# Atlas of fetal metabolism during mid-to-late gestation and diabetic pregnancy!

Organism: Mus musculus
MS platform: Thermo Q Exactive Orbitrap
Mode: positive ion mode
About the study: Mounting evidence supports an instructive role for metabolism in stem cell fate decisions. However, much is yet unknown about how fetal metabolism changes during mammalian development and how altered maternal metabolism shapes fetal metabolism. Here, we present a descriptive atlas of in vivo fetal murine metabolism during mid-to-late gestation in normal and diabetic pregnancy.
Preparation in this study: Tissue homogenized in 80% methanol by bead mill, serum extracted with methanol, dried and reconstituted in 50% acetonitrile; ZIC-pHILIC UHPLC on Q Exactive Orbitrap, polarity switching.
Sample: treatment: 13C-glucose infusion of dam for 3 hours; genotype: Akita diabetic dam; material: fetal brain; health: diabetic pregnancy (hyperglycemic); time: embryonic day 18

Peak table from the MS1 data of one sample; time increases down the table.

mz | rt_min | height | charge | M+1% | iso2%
169.122 | 8.51 | 2.3e4 | - | - | -
280.263 | 8.51 | 2.0e4 | - | - | -
147.030 | 8.51 | 2.0e4 | - | - | -
507.010 | 8.51 | 1.9e4 | - | - | -
395.108 | 8.51 | 1.6e4 | - | - | -
855.065 | 8.56 | 2.2e5 | 1 | 26 | -
450.018 | 8.56 | 2.2e5 | 1 | 13 | -
180.086 | 8.56 | 1.1e5 | - | - | -
491.032 | 8.56 | 1.1e5 | 1 | 28 | 15
212.105 | 8.56 | 1.0e5 | - | - | -
146.027 | 8.56 | 9.2e4 | - | - | -
630.070 | 8.56 | 8.3e4 | - | - | -
639.123 | 8.56 | 8.0e4 | - | - | -
260.053 | 8.56 | 7.6e4 | - | - | -
400.243 | 8.56 | 7.1e4 | - | - | -
230.140 | 8.56 | 5.3e4 | - | - | -
138.055 | 8.56 | 5.3e4 | - | - | -
506.013 | 8.56 | 5.1e4 | - | - | -
877.045 | 8.56 | 4.3e4 | - | - | -
332.156 | 8.56 | 4.1e4 | - | - | -
428.269 | 8.56 | 4.1e4 | - | - | -
442.185 | 8.56 | 3.7e4 | - | - | -
313.175 | 8.56 | 3.6e4 | - | - | -
288.118 | 8.56 | 3.3e4 | - | - | -
347.024 | 8.56 | 3.0e4 | - | - | -
468.016 | 8.56 | 2.8e4 | - | - | -
126.087 | 8.56 | 2.7e4 | - | - | -
129.066 | 8.56 | 2.5e4 | - | - | -
319.124 | 8.56 | 2.4e4 | - | - | -
292.102 | 8.56 | 2.4e4 | - | - | -
97.028 | 8.56 | 2.3e4 | - | - | -
615.153 | 8.61 | 1.7e5 | 1 | 22 | -
212.059 | 8.61 | 1.4e5 | - | - | -
212.015 | 8.61 | 1.3e5 | - | - | -
212.126 | 8.61 | 1.3e5 | - | - | -
175.082 | 8.61 | 8.9e4 | - | - | -
255.064 | 8.61 | 8.7e4 | - | - | -
110.080 | 8.61 | 6.3e4 | - | - | -
257.152 | 8.61 | 3.1e4 | - | - | -
125.071 | 8.61 | 3.0e4 | - | - | -
171.005 | 8.61 | 3.0e4 | - | - | -
450.004 | 8.61 | 2.9e4 | - | - | -
422.035 | 8.61 | 2.7e4 | - | - | -
188.032 | 8.61 | 2.6e4 | - | - | -
101.071 | 8.61 | 2.5e4 | - | - | -
127.100 | 8.61 | 2.5e4 | - | - | -
749.106 | 8.67 | 1.5e5 | 1 | 22 | -
353.061 | 8.67 | 5.3e4 | - | - | -
136.097 | 8.67 | 2.0e4 | - | - | -
851.093 | 8.72 | 1.1e5 | - | - | -
142.043 | 8.72 | 9.1e4 | - | - | -
890.125 | 8.72 | 7.1e4 | - | - | -
469.105 | 8.72 | 4.7e4 | - | - | -
157.074 | 8.72 | 4.3e4 | - | - | -
154.044 | 8.72 | 3.2e4 | - | - | -
422.224 | 8.72 | 3.1e4 | - | - | -
327.008 | 8.72 | 2.9e4 | - | - | -
347.166 | 8.72 | 2.6e4 | - | - | -
284.079 | 8.72 | 2.4e4 | - | - | -
126.064 | 8.72 | 2.2e4 | - | - | -
191.139 | 8.72 | 2.1e4 | - | - | -
147.101 | 8.72 | 1.4e4 | - | - | -
305.027 | 8.77 | 1.7e5 | - | - | -
241.048 | 8.77 | 1.6e5 | - | - | -
220.003 | 8.77 | 1.4e5 | - | - | -
142.021 | 8.77 | 1.4e5 | - | - | -
446.046 | 8.77 | 1.1e5 | - | - | -
142.031 | 8.77 | 7.2e4 | - | - | -
212.064 | 8.77 | 6.9e4 | - | - | -
587.067 | 8.77 | 5.7e4 | - | - | -
142.050 | 8.77 | 5.2e4 | - | - | -
212.054 | 8.77 | 4.0e4 | - | - | -
156.128 | 8.77 | 3.5e4 | - | - | -
179.982 | 8.77 | 3.3e4 | - | - | -
382.067 | 8.77 | 2.3e4 | - | - | -
246.049 | 8.77 | 2.3e4 | - | - | -
245.089 | 8.77 | 2.0e4 | - | - | -
290.268 | 8.77 | 1.4e4 | - | - | -
349.054 | 8.82 | 2.1e5 | 1 | 11 | -
847.120 | 8.82 | 1.3e5 | - | - | -
466.020 | 8.82 | 8.9e4 | - | - | -
143.023 | 8.82 | 8.1e4 | - | - | -
319.161 | 8.82 | 7.1e4 | - | - | -
635.592 | 8.82 | 6.7e4 | - | - | -
232.140 | 8.82 | 5.3e4 | - | - | -
494.132 | 8.82 | 4.8e4 | - | - | -
146.165 | 8.82 | 4.6e4 | - | - | -
607.039 | 8.82 | 3.8e4 | - | - | -
304.161 | 8.82 | 3.5e4 | - | - | -
449.109 | 8.82 | 3.5e4 | - | - | -
204.134 | 8.82 | 3.4e4 | - | - | -
137.046 | 8.82 | 3.1e4 | - | - | -
212.073 | 8.82 | 3.1e4 | - | - | -
312.131 | 8.82 | 1.9e4 | - | - | -
144.102 | 8.82 | 1.7e4 | - | - | -
276.155 | 8.88 | 2.2e5 | - | - | -
141.981 | 8.88 | 2.1e5 | - | - | -
343.011 | 8.88 | 9.5e4 | - | - | -
277.096 | 8.88 | 9.4e4 | 1 | 24 | -
142.007 | 8.88 | 9.0e4 | - | - | -
233.149 | 8.88 | 8.1e4 | - | - | -
519.178 | 8.88 | 6.7e4 | - | - | -
250.050 | 8.88 | 6.4e4 | - | - | -
490.072 | 8.88 | 6.1e4 | - | - | -
156.024 | 8.88 | 4.2e4 | - | - | -
205.035 | 8.88 | 3.7e4 | - | - | -
631.091 | 8.88 | 3.6e4 | - | - | -
142.037 | 8.88 | 3.3e4 | - | - | -
559.157 | 8.88 | 3.0e4 | - | - | -
262.139 | 8.88 | 2.6e4 | - | - | -
156.083 | 8.88 | 2.6e4 | - | - | -
291.112 | 8.88 | 2.4e4 | - | - | -
282.917 | 8.88 | 2.4e4 | - | - | -
311.171 | 8.88 | 1.9e4 | - | - | -
382.200 | 8.88 | 1.9e4 | - | - | -
171.088 | 8.88 | 1.7e4 | - | - | -
142.072 | 8.93 | 2.0e5 | - | - | -
235.092 | 8.93 | 1.2e5 | - | - | -
663.059 | 8.93 | 1.2e5 | - | - | -
262.103 | 8.93 | 1.1e5 | 1 | 23 | -
522.202 | 8.93 | 1.1e5 | 1 | 25 | -
219.134 | 8.93 | 7.6e4 | - | - | -
271.105 | 8.93 | 7.5e4 | - | - | -
247.140 | 8.93 | 5.6e4 | - | - | -
617.697 | 8.93 | 5.4e4 | - | - | -
468.121 | 8.93 | 4.8e4 | - | - | -
545.986 | 8.93 | 4.3e4 | - | - | -
257.152 | 8.93 | 4.0e4 | - | - | -
209.059 | 8.93 | 3.6e4 | - | - | -
217.082 | 8.93 | 3.6e4 | - | - | -
308.232 | 8.93 | 3.4e4 | - | - | -
409.121 | 8.93 | 3.2e4 | - | - | -
261.120 | 8.93 | 3.0e4 | - | - | -
335.063 | 8.93 | 1.2e4 | - | - | -
310.086 | 8.98 | 2.3e5 | 1 | 13 | -
221.076 | 8.98 | 1.5e5 | - | - | -
248.087 | 8.98 | 1.2e5 | - | - | -
310.096 | 8.98 | 1.1e5 | - | - | -
149.083 | 8.98 | 8.2e4 | - | - | -
522.040 | 8.98 | 5.6e4 | - | - | -
465.077 | 8.98 | 5.5e4 | - | - | -
422.978 | 8.98 | 5.0e4 | - | - | -
212.108 | 8.98 | 4.5e4 | - | - | -
305.108 | 8.98 | 4.0e4 | - | - | -
646.194 | 8.98 | 3.5e4 | - | - | -
382.133 | 8.98 | 3.3e4 | - | - | -
380.157 | 8.98 | 2.6e4 | - | - | -
179.048 | 8.98 | 2.4e4 | - | - | -
329.156 | 8.98 | 2.3e4 | - | - | -
618.574 | 8.98 | 2.1e4 | - | - | -
248.052 | 8.98 | 1.9e4 | - | - | -
293.170 | 8.98 | 1.8e4 | - | - | -
247.093 | 8.98 | 1.6e4 | - | - | -
335.073 | 9.03 | 1.5e5 | - | - | -
233.113 | 9.03 | 1.0e5 | - | - | -
543.074 | 9.03 | 8.1e4 | - | - | -
106.050 | 9.03 | 6.9e4 | - | - | -
270.064 | 9.03 | 6.8e4 | - | - | -
299.969 | 9.03 | 5.4e4 | - | - | -
132.102 | 9.03 | 5.3e4 | - | - | -
502.944 | 9.03 | 4.9e4 | - | - | -
706.369 | 9.03 | 4.1e4 | - | - | -
307.946 | 9.03 | 3.9e4 | - | - | -
308.109 | 9.03 | 3.7e4 | - | - | -
304.079 | 9.03 | 3.4e4 | - | - | -
330.074 | 9.03 | 3.2e4 | - | - | -
184.037 | 9.03 | 2.7e4 | - | - | -
706.511 | 9.03 | 2.3e4 | - | - | -
301.070 | 9.03 | 2.2e4 | - | - | -
349.073 | 9.03 | 2.1e4 | - | - | -
233.059 | 9.03 | 1.9e4 | - | - | -
198.173 | 9.03 | 1.7e4 | - | - | -
256.102 | 9.08 | 2.2e5 | 1 | 10 | -
389.131 | 9.08 | 1.7e5 | 1 | 19 | -
617.948 | 9.08 | 1.5e5 | - | - | -
618.073 | 9.08 | 1.1e5 | - | - | -
285.120 | 9.08 | 9.2e4 | - | - | -
213.094 | 9.08 | 8.3e4 | - | - | -
617.822 | 9.08 | 8.1e4 | 2 | 75 | -
618.198 | 9.08 | 7.8e4 | - | - | -
98.985 | 9.08 | 7.6e4 | - | - | -
282.100 | 9.08 | 7.3e4 | - | - | -
181.070 | 9.08 | 6.9e4 | - | - | -
212.081 | 9.08 | 5.9e4 | - | - | -
379.935 | 9.08 | 5.1e4 | - | - | -
228.123 | 9.08 | 4.9e4 | - | - | -
706.082 | 9.08 | 4.1e4 | - | - | -
112.051 | 9.08 | 4.0e4 | - | - | -
212.111 | 9.08 | 3.7e4 | - | - | -
261.985 | 9.08 | 3.3e4 | - | - | -
457.925 | 9.08 | 3.2e4 | - | - | -
203.083 | 9.08 | 3.1e4 | - | - | -
386.146 | 9.08 | 3.1e4 | - | - | -
405.065 | 9.08 | 3.0e4 | - | - | -
212.115 | 9.08 | 2.9e4 | - | - | -
140.011 | 9.08 | 2.9e4 | - | - | -
293.097 | 9.08 | 2.7e4 | - | - | -
408.075 | 9.08 | 2.5e4 | - | - | -
284.133 | 9.08 | 2.5e4 | - | - | -
285.093 | 9.08 | 2.4e4 | - | - | -
240.003 | 9.08 | 2.3e4 | - | - | -
247.047 | 9.08 | 2.2e4 | - | - | -
308.147 | 9.08 | 2.2e4 | - | - | -
304.059 | 9.08 | 2.1e4 | - | - | -
166.086 | 9.08 | 2.1e4 | - | - | -
260.044 | 9.08 | 2.0e4 | - | - | -
193.133 | 9.08 | 2.0e4 | - | - | -
137.014 | 9.08 | 2.0e4 | - | - | -
84.044 | 9.08 | 2.0e4 | - | - | -
110.032 | 9.08 | 1.7e4 | - | - | -
549.399 | 9.08 | 1.3e4 | - | - | -
243.978 | 9.08 | 1.2e4 | - | - | -
280.162 | 9.08 | 1.1e4 | - | - | -
588.086 | 9.13 | 1.2e5 | - | - | -
205.082 | 9.13 | 1.1e5 | - | - | -
122.081 | 9.13 | 7.7e4 | - | - | -
706.225 | 9.13 | 7.0e4 | - | - | -
459.901 | 9.13 | 5.9e4 | - | - | -
207.005 | 9.13 | 5.1e4 | - | - | -
109.029 | 9.13 | 5.1e4 | - | - | -
203.042 | 9.13 | 3.9e4 | - | - | -
198.076 | 9.13 | 3.5e4 | - | - | -
116.011 | 9.13 | 3.2e4 | - | - | -
424.037 | 9.13 | 3.2e4 | - | - | -
198.066 | 9.13 | 3.1e4 | - | - | -
203.021 | 9.13 | 2.5e4 | - | - | -
276.074 | 9.13 | 2.3e4 | - | - | -
226.128 | 9.13 | 2.2e4 | - | - | -
210.061 | 9.13 | 2.1e4 | - | - | -
152.070 | 9.13 | 2.0e4 | - | - | -
512.948 | 9.13 | 1.9e4 | - | - | -
244.118 | 9.13 | 1.7e4 | - | - | -
145.049 | 9.13 | 1.6e4 | - | - | -
171.053 | 9.13 | 1.5e4 | - | - | -
207.124 | 9.13 | 1.4e4 | - | - | -
173.092 | 9.13 | 1.3e4 | - | - | -
150.076 | 9.13 | 1.2e4 | - | - | -
74.097 | 9.18 | 5.8e4 | - | - | -
256.927 | 9.18 | 4.6e4 | - | - | -
705.938 | 9.18 | 4.6e4 | - | - | -
545.043 | 9.18 | 4.3e4 | - | - | -
562.154 | 9.18 | 4.1e4 | - | - | -
414.883 | 9.18 | 3.8e4 | - | - | -
246.036 | 9.18 | 3.4e4 | - | - | -
281.073 | 9.18 | 3.4e4 | - | - | -
158.081 | 9.18 | 3.3e4 | - | - | -
336.893 | 9.18 | 3.2e4 | - | - | -
161.128 | 9.18 | 3.0e4 | - | - | -
333.086 | 9.18 | 2.9e4 | - | - | -
298.992 | 9.18 | 2.9e4 | - | - | -
469.049 | 9.18 | 2.9e4 | - | - | -
249.046 | 9.18 | 2.8e4 | - | - | -
618.449 | 9.18 | 2.7e4 | - | - | -
353.920 | 9.18 | 2.3e4 | - | - | -
143.081 | 9.18 | 2.0e4 | - | - | -
171.005 | 9.18 | 2.0e4 | - | - | -
246.133 | 9.18 | 1.9e4 | - | - | -
289.039 | 9.18 | 1.9e4 | - | - | -
358.875 | 9.18 | 1.8e4 | - | - | -
150.058 | 9.18 | 1.6e4 | - | - | -
182.081 | 9.18 | 1.6e4 | - | - | -
283.018 | 9.24 | 2.3e5 | 1 | 18 | 10
131.118 | 9.24 | 1.3e5 | 1 | 11 | 25
219.005 | 9.24 | 1.3e5 | - | - | -
237.015 | 9.24 | 8.6e4 | - | - | -
264.047 | 9.24 | 6.8e4 | 1 | 30 | -
432.066 | 9.24 | 6.6e4 | - | - | -
267.057 | 9.24 | 4.8e4 | - | - | -
336.068 | 9.24 | 4.3e4 | - | - | -
353.133 | 9.24 | 4.2e4 | - | - | -
220.008 | 9.24 | 3.7e4 | - | - | -
277.050 | 9.24 | 3.3e4 | - | - | -
255.026 | 9.24 | 2.8e4 | - | - | -
284.083 | 9.24 | 2.6e4 | - | - | -
278.909 | 9.24 | 2.6e4 | - | - | -
212.074 | 9.24 | 2.5e4 | - | - | -
308.237 | 9.24 | 2.5e4 | - | - | -
521.066 | 9.24 | 2.3e4 | - | - | -
286.028 | 9.24 | 2.2e4 | - | - | -
140.995 | 9.24 | 1.8e4 | - | - | -
366.079 | 9.24 | 1.7e4 | - | - | -
496.970 | 9.24 | 1.7e4 | - | - | -
444.102 | 9.24 | 1.3e4 | - | - | -
212.178 | 9.29 | 1.5e5 | - | - | -
308.074 | 9.29 | 1.2e5 | 1 | 28 | -
313.029 | 9.29 | 1.2e5 | 1 | 28 | -
291.047 | 9.29 | 8.1e4 | 1 | 30 | -
184.008 | 9.29 | 6.1e4 | - | - | -
226.055 | 9.29 | 5.4e4 | - | - | -
276.047 | 9.29 | 4.7e4 | - | - | -
303.047 | 9.29 | 4.6e4 | - | - | -
290.063 | 9.29 | 4.2e4 | - | - | -
176.961 | 9.29 | 4.2e4 | - | - | -
321.057 | 9.29 | 3.8e4 | - | - | -
238.019 | 9.29 | 2.8e4 | - | - | -
221.012 | 9.29 | 2.6e4 | - | - | -
240.925 | 9.29 | 2.5e4 | - | - | -
222.015 | 9.29 | 2.3e4 | - | - | -
398.993 | 9.29 | 2.2e4 | - | - | -
308.031 | 9.29 | 1.8e4 | - | - | -
218.124 | 9.29 | 1.6e4 | - | - | -
139.050 | 9.29 | 1.3e4 | - | - | -
144.102 | 9.29 | 1.2e4 | - | - | -
337.171 | 9.34 | 2.0e5 | 1 | 31 | 19
212.061 | 9.34 | 1.3e5 | - | - | -
212.015 | 9.34 | 1.1e5 | - | - | -
343.191 | 9.34 | 6.8e4 | - | - | -
231.011 | 9.34 | 5.5e4 | - | - | -
295.149 | 9.34 | 5.2e4 | - | - | -
315.185 | 9.34 | 3.5e4 | - | - | -
346.124 | 9.34 | 3.0e4 | - | - | -
765.204 | 9.34 | 2.6e4 | - | - | -
212.120 | 9.34 | 2.1e4 | - | - | -
347.166 | 9.34 | 1.9e4 | - | - | -
304.050 | 9.34 | 1.7e4 | - | - | -
198.943 | 9.34 | 1.5e4 | - | - | -
301.169 | 9.34 | 1.3e4 | - | - | -
104.060 | 9.34 | 1.2e4 | - | - | -
173.128 | 9.34 | 9.3e3 | - | - | -
309.165 | 9.39 | 1.2e5 | 1 | 31 | -
205.118 | 9.39 | 3.7e4 | - | - | -
595.935 | 9.39 | 3.0e4 | - | - | -
596.185 | 9.39 | 2.9e4 | - | - | -
665.038 | 9.39 | 2.8e4 | - | - | -
340.181 | 9.39 | 2.5e4 | - | - | -
294.140 | 9.39 | 2.1e4 | - | - | -
428.078 | 9.39 | 2.0e4 | - | - | -
689.209 | 9.39 | 1.9e4 | - | - | -
319.160 | 9.39 | 1.7e4 | - | - | -
680.925 | 9.39 | 1.6e4 | - | - | -
333.058 | 9.39 | 1.6e4 | - | - | -
684.254 | 9.45 | 1.1e5 | 1 | 32 | -
587.097 | 9.45 | 8.1e4 | 1 | 47 | 27
590.108 | 9.45 | 4.2e4 | - | - | -
184.101 | 9.45 | 4.0e4 | - | - | -
589.043 | 9.45 | 3.5e4 | - | - | -
502.985 | 9.45 | 3.0e4 | - | - | -
681.354 | 9.45 | 1.9e4 | - | - | -
681.068 | 9.45 | 1.9e4 | - | - | -
667.227 | 9.45 | 1.3e4 | - | - | -
213.132 | 9.45 | 1.0e4 | - | - | -
405.008 | 9.50 | 2.3e5 | 1 | 11 | -
104.094 | 9.50 | 1.1e5 | - | - | -
104.121 | 9.50 | 5.8e4 | - | - | -
529.986 | 9.50 | 5.5e4 | - | - | -
104.102 | 9.50 | 4.5e4 | - | - | -
104.113 | 9.50 | 3.7e4 | - | - | -
649.021 | 9.50 | 3.4e4 | - | - | -
605.979 | 9.50 | 3.3e4 | - | - | -
725.924 | 9.50 | 3.2e4 | - | - | -
596.060 | 9.50 | 2.6e4 | - | - | -
289.114 | 9.50 | 1.4e4 | - | - | -
104.110 | 9.56 | 1.9e5 | - | - | -
529.969 | 9.56 | 1.8e5 | 1 | 25 | 17
104.111 | 9.56 | 1.6e5 | - | - | -
525.029 | 9.56 | 1.2e5 | 1 | 15 | -
104.112 | 9.56 | 6.5e4 | - | - | -
627.947 | 9.56 | 5.9e4 | 1 | 36 | -
104.116 | 9.56 | 2.7e4 | - | - | -
176.037 | 9.56 | 2.6e4 | - | - | -
871.059 | 9.56 | 2.4e4 | - | - | -
97.028 | 9.56 | 1.4e4 | - | - | -
649.930 | 9.56 | 1.4e4 | - | - | -
423.182 | 9.56 | 1.3e4 | - | - | -
175.082 | 9.56 | 1.2e4 | - | - | -
643.925 | 9.56 | 1.1e4 | - | - | -
104.078 | 9.61 | 1.6e5 | 1 | 9 | -
319.113 | 9.61 | 1.2e5 | - | - | -
260.052 | 9.61 | 7.4e4 | - | - | -
327.596 | 9.61 | 5.8e4 | - | - | -
104.114 | 9.61 | 4.4e4 | - | - | -
274.014 | 9.61 | 4.0e4 | - | - | -
546.998 | 9.61 | 4.0e4 | - | - | -
386.046 | 9.61 | 3.8e4 | - | - | -
152.056 | 9.61 | 3.5e4 | - | - | -
386.231 | 9.61 | 3.0e4 | - | - | -
538.083 | 9.61 | 2.8e4 | - | - | -
148.097 | 9.61 | 2.7e4 | - | - | -
484.276 | 9.61 | 2.7e4 | - | - | -
586.975 | 9.61 | 2.3e4 | - | - | -
184.048 | 9.61 | 2.3e4 | - | - | -
551.952 | 9.61 | 2.0e4 | - | - | -
993.505 | 9.61 | 2.0e4 | - | - | -
567.968 | 9.61 | 1.5e4 | - | - | -
719.089 | 9.61 | 1.2e4 | - | - | -
212.175 | 9.67 | 1.0e5 | - | - | -
212.011 | 9.67 | 9.3e4 | 1 | 8 | -
212.126 | 9.67 | 8.9e4 | - | - | -
621.067 | 9.67 | 4.6e4 | 1 | 45 | -
624.094 | 9.67 | 3.7e4 | - | - | -
221.149 | 9.67 | 2.7e4 | - | - | -
364.099 | 9.67 | 2.7e4 | - | - | -
750.068 | 9.67 | 2.0e4 | - | - | -
175.119 | 9.67 | 1.7e4 | - | - | -
417.161 | 9.67 | 1.3e4 | - | - | -
622.195 | 9.67 | 1.1e4 | - | - | -
283.018 | 9.72 | 2.3e5 | - | - | -
273.147 | 9.72 | 2.0e5 | 1 | 9 | -
621.318 | 9.72 | 2.0e5 | - | - | -
104.095 | 9.72 | 1.9e5 | - | - | -
